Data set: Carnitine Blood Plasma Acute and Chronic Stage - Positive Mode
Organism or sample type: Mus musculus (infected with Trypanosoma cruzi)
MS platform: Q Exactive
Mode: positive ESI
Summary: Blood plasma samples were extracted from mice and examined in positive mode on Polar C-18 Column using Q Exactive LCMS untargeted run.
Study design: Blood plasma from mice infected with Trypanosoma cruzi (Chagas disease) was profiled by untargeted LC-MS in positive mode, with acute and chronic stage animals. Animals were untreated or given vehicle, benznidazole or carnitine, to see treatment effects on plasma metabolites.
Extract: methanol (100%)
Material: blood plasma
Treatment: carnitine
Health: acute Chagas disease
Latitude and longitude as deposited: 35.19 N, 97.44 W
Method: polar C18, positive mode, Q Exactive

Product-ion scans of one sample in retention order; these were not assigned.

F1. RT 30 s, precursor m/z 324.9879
324.9861 20
283.9992 3
278.8209 3
260.8115 3
239.0004 10
224.9720 37
207.0735 2
198.8551 5
193.0021 7
184.9798 100
174.9915 8
158.9309 4
132.1017 9
109.0804 2
98.9755 3
86.0969 32
82.9454 5
80.9484 24
70.9668 3
70.9634 4
62.9825 13
56.9654 3

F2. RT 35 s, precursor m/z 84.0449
84.0449 100
56.0502 20

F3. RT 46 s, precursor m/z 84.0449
84.0449 100
56.0502 20

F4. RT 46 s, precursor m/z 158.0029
158.0033 3
148.0184 3
140.0707 3
130.0079 3
125.0027 100
112.0759 4
106.9923 65
98.0605 6
97.0080 67
78.9976 24
70.0658 3
60.9871 2

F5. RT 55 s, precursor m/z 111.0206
106.0150 4
97.0099 61
88.0047 100
83.0609 4
78.9994 3
77.0134 3
56.9654 4

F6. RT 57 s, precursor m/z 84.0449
84.0448 100
72.0284 1
56.0502 19

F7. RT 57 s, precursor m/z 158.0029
158.0033 2
148.0182 2
130.0080 3
125.0026 100
112.0759 4
106.9922 64
97.0079 67
78.9975 24
60.9870 2

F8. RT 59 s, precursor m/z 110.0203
96.0097 14
90.9481 4
87.0045 100
82.0656 6
77.9993 11
72.9375 3

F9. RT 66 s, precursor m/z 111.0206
106.0149 3
97.0099 52
88.0047 100
83.0608 5
83.0497 2
78.9994 3
77.0134 4
56.9656 3
55.0549 2

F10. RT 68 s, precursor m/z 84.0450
84.0449 100
72.0284 1
56.0502 19

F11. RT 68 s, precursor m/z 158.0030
148.0184 2
130.0078 2
125.0026 100
112.0758 3
111.9687 3
106.9922 64
97.0080 65
78.9976 24
60.9871 2

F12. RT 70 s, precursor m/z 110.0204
105.0036 3
96.0097 13
92.0498 2
90.9480 2
87.0045 100
82.0656 7
77.9993 12
72.9376 4
65.0392 2

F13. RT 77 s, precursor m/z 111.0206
106.0154 3
97.0099 56
94.0291 2
88.0047 100
83.0609 5
78.9996 3
77.0134 2
56.9656 4
55.0549 3

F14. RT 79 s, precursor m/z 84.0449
84.0449 100
72.0285 1
60.9585 1
56.0502 22

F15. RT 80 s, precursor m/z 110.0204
96.0097 14
90.9481 3
87.0045 100
82.0657 8
77.9993 11
72.9377 4
69.0453 2

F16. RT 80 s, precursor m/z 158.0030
130.0651 6
130.0080 3
125.0026 100
112.0759 3
106.9922 64
97.0080 66
78.9976 24

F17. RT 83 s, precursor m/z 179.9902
174.9849 100
162.0914 2
156.9742 17
152.0705 8
134.0959 5
134.0601 6
116.0024 2
108.0447 14
106.0653 4
97.9916 5
73.0288 2
56.9655 14

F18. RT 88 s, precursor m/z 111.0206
106.0152 3
97.0099 49
88.0047 100
83.0610 3
78.9992 3
77.0134 3
56.9656 5

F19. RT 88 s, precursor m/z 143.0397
138.0343 6
125.0234 5
120.0238 100
118.9675 4
102.0135 8
97.0288 4
97.0080 33
78.9976 16
72.9377 4
72.0813 4
69.0341 8
60.9872 5
55.0550 2

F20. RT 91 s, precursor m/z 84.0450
84.0449 100
56.0502 20

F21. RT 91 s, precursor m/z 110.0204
96.0097 13
90.9482 3
87.0045 100
82.0657 6
77.9993 9
72.9377 3
69.0453 2

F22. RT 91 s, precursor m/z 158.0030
158.0032 2
148.0182 2
130.0080 3
125.0026 100
116.9621 2
112.0758 3
106.9922 62
97.0080 65
83.0496 3
78.9976 24

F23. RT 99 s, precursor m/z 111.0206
106.0150 4
97.0099 54
88.0047 100
83.0609 3
83.0497 2
78.9995 3
77.0134 3
56.9655 3
55.0550 2

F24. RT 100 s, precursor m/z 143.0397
138.0341 7
125.0232 5
120.0238 100
118.9675 5
102.0136 8
97.0763 4
97.0289 2
97.0080 35
78.9976 17
72.0813 4
69.0342 9
60.9871 6
55.0550 4

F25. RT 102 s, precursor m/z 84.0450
84.0449 100
72.0284 1
56.0502 19

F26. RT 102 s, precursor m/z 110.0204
96.0098 10
90.9480 3
87.0045 100
82.0657 8
77.9993 12
72.9376 4
69.0454 2

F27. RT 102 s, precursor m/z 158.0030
158.0033 3
148.0185 2
134.9722 2
130.0080 2
125.0027 100
116.9622 2
112.0759 3
106.9923 63
97.0080 66
78.9976 24
75.9360 2
60.9870 2

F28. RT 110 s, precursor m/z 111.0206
106.0151 2
97.0099 59
88.0047 100
83.0609 3
78.9994 3
77.0132 5
56.9656 4

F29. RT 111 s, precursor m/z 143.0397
138.0345 5
125.0235 4
120.0238 100
102.0133 13
97.0288 3
97.0080 31
78.9976 13
69.0341 8
60.9871 5
55.0550 4

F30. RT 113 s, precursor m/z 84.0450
84.0449 100
72.0285 1
56.0502 20

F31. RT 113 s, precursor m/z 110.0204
96.0098 13
90.9482 3
87.0045 100
82.0657 6
77.9993 10
72.9377 3

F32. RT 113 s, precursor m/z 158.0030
158.0035 2
148.0185 3
134.9724 2
130.0080 3
125.0027 100
116.9609 2
112.0759 3
106.9923 65
97.0080 64
78.9976 22
75.9360 2

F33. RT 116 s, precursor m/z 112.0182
107.0128 3
98.0076 66
97.0098 3
95.0242 2
94.0656 2
89.0023 100
88.9688 4
88.9529 4
88.0047 6
86.0184 2
84.0813 6
84.0447 3
79.9972 3
77.0134 7
70.9585 8
70.9424 9
70.0657 4
68.0501 4
68.0080 2
67.0548 3
56.9655 4
56.0502 4

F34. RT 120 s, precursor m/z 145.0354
127.0391 3
122.0194 100
121.9665 5
104.0090 3
99.0445 15
97.0080 12
84.9602 7
78.9976 6
71.0498 4
60.9872 4

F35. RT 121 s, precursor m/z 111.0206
106.0152 3
97.0100 56
88.0047 100
83.0609 3
78.9992 3
77.0133 4
56.9656 4

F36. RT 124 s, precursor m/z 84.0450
84.0449 100
72.0285 1
56.0502 19

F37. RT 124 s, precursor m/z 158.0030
148.0183 2
134.9723 3
130.0078 3
125.0027 100
116.9621 3
112.0759 3
106.9923 62
97.0080 65
78.9976 22
75.9360 3

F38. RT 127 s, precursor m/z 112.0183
107.0128 3
98.0076 58
89.0024 100
88.9689 3
88.9527 3
88.0047 5
86.0185 3
84.0812 5
84.0449 3
79.9971 3
77.0134 6
70.9584 7
70.9424 7
70.0657 4
68.0501 2
68.0081 2
56.9656 4
56.0503 3

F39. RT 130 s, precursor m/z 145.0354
145.0356 3
127.0390 3
122.0194 100
121.9663 5
104.0089 4
99.0444 14
97.0080 13
84.9602 6
78.9976 7
71.0498 5
60.9872 4

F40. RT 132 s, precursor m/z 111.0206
106.0150 2
97.0099 58
88.0047 100
83.0609 3
77.0133 2
56.9655 4

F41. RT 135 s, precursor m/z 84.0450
84.0449 100
72.0286 1
60.9584 1
56.0502 20

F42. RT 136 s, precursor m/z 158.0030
158.0033 2
148.0184 3
134.9722 4
130.0079 3
125.0027 100
116.9610 4
112.0761 3
106.9923 64
97.0080 66
78.9976 24
75.9360 4

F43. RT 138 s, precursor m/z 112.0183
107.0127 4
98.0077 65
97.0099 4
89.0024 100
88.9688 3
88.9529 2
88.0047 5
84.0812 4
84.0449 2
79.9970 3
77.0134 5
70.9585 6
70.9424 6
70.0658 3
68.0082 2
56.9656 4

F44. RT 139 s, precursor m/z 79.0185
79.0219 10
76.5157 11
70.7000 6
67.5105 13
63.9984 8
58.5054 3
56.9655 100

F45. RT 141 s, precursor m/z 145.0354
145.0358 3
127.0391 3
122.0194 100
121.9664 4
104.0089 3
99.0445 11
97.0080 11
84.9603 5
78.9976 6
71.0498 4
60.9872 3

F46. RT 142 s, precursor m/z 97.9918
87.0046 17
72.9377 3
70.0658 6
56.9655 100

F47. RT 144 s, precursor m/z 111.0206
106.0152 3
97.0099 55
88.0047 100
78.9992 3
77.0134 3
56.9656 3

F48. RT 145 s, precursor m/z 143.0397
138.0343 9
125.0235 3
120.0238 100
118.9675 5
102.0133 12
97.0080 33
78.9975 14
72.0812 4
69.0341 7
60.9870 6
55.0550 2

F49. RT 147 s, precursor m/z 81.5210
79.0548 7
79.0185 4
56.9655 100
53.0395 3

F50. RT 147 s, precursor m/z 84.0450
84.0449 100
56.0502 19

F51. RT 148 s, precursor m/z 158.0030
158.0033 3
148.0185 3
134.9723 4
130.0081 3
125.0027 100
116.9612 5
112.0760 3
106.9923 63
97.0080 66
78.9976 24
75.9360 4
